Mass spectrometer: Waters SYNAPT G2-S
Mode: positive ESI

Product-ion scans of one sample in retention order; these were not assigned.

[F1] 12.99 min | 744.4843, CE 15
**50-100%** 212.9473,385.9807,393.4431,493.6953,534.9824,548.9359,591.9634,679.8438,742.7985
**10-50%** 544.9951,645.8879,656.2620,718.1874,735.4967

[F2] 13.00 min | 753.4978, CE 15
**50-100%** 89.0598,118.0794,224.1438,525.9250,539.8575,540.9962,569.8616,574.7796,639.3766,664.4150,667.2249,683.9475,719.8212,743.4716

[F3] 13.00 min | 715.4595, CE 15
**50-100%** 101.0600,338.2022,461.2687,508.7771,511.3055,518.3258,551.0151,593.3667,624.7812,626.3902,674.8934,685.8345,705.3069,715.4698

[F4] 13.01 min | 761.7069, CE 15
**50-100%** 86.0977,201.0998,256.8719,398.7773,512.6838,528.9811,564.6512,602.3619,614.3884,617.4437,635.9066,656.0701,733.1293,754.4629

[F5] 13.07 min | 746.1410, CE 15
**50-100%** 89.0608,402.8335,453.1049,534.6382,556.1093,557.0538,562.8406,579.1951,607.3715,610.5807,644.0682,665.4067,714.7808,735.5709

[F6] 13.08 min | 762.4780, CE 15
**50-100%** 499.3359,619.3808,619.9625
**10-50%** 466.2971,496.6927,547.0348,586.7004,596.1799,644.9031,684.1173,719.4886,724.4484,738.4411,762.4891

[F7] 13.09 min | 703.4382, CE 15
**50-100%** 172.1070,507.7872,618.4426,623.3760,661.6458,679.4189,703.4277
**10-50%** 125.0011,280.1761,324.1985,372.7233,557.6777,655.4086,681.7966

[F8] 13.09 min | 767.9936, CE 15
**50-100%** 403.4817,608.3633,665.6371,712.2505,743.8015,745.6447
**10-50%** 579.3492,654.7257,709.4477,712.6417,727.4516,742.0236,755.8613,764.4640

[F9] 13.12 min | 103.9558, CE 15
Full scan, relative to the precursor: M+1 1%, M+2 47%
**50-100%** 79.1125,80.9288,88.9127,95.0637,97.9594,99.0444,99.8706
**10-50%** 50.0473,66.9735,70.0038,71.8876

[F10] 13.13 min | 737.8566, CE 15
**50-100%** 177.2101,470.9512,486.7824,555.5126,556.3416,559.9789,585.6033,636.6431
**10-50%** 223.1231,410.2447,541.9401,576.3653,675.4064,704.0467

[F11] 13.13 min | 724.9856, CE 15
**50-100%** 536.8272,639.9917,666.4742,709.6942
**10-50%** 418.2430,421.2566,438.7766,483.7762,509.3062,524.9919,563.5471,659.3680,671.7421,688.8202

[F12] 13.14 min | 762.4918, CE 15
**50-100%** 416.9301,417.2465,512.7943,593.6517,602.0510,619.8721,649.4099,664.1055,665.9169,760.8245,760.9809
**10-50%** 510.3171,556.6457,626.8904

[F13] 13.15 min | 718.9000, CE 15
**50-100%** 89.0591,460.5383,544.3323,586.1183,648.7076,681.0852
**10-50%** 401.2368,561.0867,583.0266,605.0631,606.1332,625.8734,654.6995,709.4420

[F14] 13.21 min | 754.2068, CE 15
**50-100%** 407.4862,482.4838,509.6138,625.9918,638.8694,687.4135,752.4929
**10-50%** 406.0859,505.1457,570.8393,627.9074,717.0297,734.1096,752.4781

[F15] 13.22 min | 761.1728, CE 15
**50-100%** 445.2746,457.8731,464.7864,504.9831,727.9600
**10-50%** 193.1348,446.2592,508.4992,541.0903,547.5967,616.7295,719.1478,733.1321,747.8167

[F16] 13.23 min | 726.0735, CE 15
**50-100%** 397.8930,418.7508,459.9519,472.4887,531.7399,619.1263,633.9674,661.4126
**10-50%** 141.9172,246.1436,447.0209,580.3594,608.0303,673.1608

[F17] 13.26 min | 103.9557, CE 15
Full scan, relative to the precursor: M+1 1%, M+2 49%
**50-100%** 75.9280
**10-50%** 52.0326,53.0841,54.0606,66.9207,67.9733,71.8776,81.9464,85.9146,88.0570,88.1225,91.9884,99.0933,101.0469

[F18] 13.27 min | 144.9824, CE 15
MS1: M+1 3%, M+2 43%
**50-100%** 103.9563,105.9541
**10-50%** 62.9290,93.0694,121.9680
**0-10%** 62.9110,64.9271,129.0483,130.0681,130.0869,132.0551

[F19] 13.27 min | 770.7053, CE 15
**50-100%** 659.9311,701.4396,727.8165,734.9397,752.8753,760.8616,762.6879
**10-50%** 344.1964,447.0160,559.8260,638.8083,758.4891,762.8149,764.0647

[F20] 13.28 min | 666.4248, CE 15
**50-100%** 90.9767,258.9000,431.7592,501.5094,503.3145,548.3378,587.8652,634.6614,652.6312,661.9215,664.5726,666.4161
**10-50%** 513.3123,613.6163

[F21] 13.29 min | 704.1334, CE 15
**50-100%** 473.2841,484.2980,545.7524,551.0567,670.5903,689.0272,689.6229,692.6571,698.6302
**10-50%** 514.3309,662.6806,674.9113,689.5817,699.9343

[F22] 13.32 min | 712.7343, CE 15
**50-100%** 572.5497,691.6043,711.0135
**10-50%** 122.9255,518.3256,540.6328,546.5812,553.0762,604.1650,694.1443,696.2043,701.2417,704.0591,712.7380

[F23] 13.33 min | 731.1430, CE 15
**50-100%** 720.1431,721.8333,725.3364
**10-50%** 671.2855,677.4346,680.7014,691.8417,700.3392,701.9772,705.3213,720.4709,723.4127,723.4580,726.9265

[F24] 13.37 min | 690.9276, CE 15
**50-100%** 372.7283,467.2800,468.1263,529.9392,579.3533,579.3639,641.9000,658.0527,672.6608,678.2369,678.3563,680.9142,684.2211,684.4272

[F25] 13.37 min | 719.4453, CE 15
**50-100%** 242.9257,378.8955,533.5235,554.1523,562.8624,602.1752,618.5502,619.2184,660.4102,694.6769,696.1063,696.4291,708.2531,714.2249

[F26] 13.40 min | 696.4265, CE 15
**50-100%** 89.0592,300.1722,615.3854,643.2963,674.8038,675.3077,679.4313,680.2954,686.0223,690.4354
**10-50%** 666.6781,688.0931,690.2745,696.4349

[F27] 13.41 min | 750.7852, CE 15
**50-100%** 122.9242,242.9268,724.5452,743.8636,746.4359
**10-50%** 258.8979,599.1789,723.5457,728.7534,730.8089,737.5533,744.2508,745.6124,748.7729

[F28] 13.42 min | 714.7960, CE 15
**50-100%** 556.5760,619.5601,650.5950,671.3619,676.5059,693.9196,704.4286,705.3150,705.5312,708.2449,709.7851,710.9750,711.0422,712.2583

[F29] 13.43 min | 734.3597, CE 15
**50-100%** 89.0591,122.9259,242.9263,728.4443
**10-50%** 106.9498,133.0867,258.8981,709.4271,709.9793,726.0750,727.0632,728.4192,732.7546,734.3517

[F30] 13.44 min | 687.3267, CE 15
**50-100%** 89.0595,133.0848,373.2208,528.6541,556.0223,644.3694,661.5409,667.5170,673.4147,676.2929,680.1678,680.4250,680.5282,685.7826
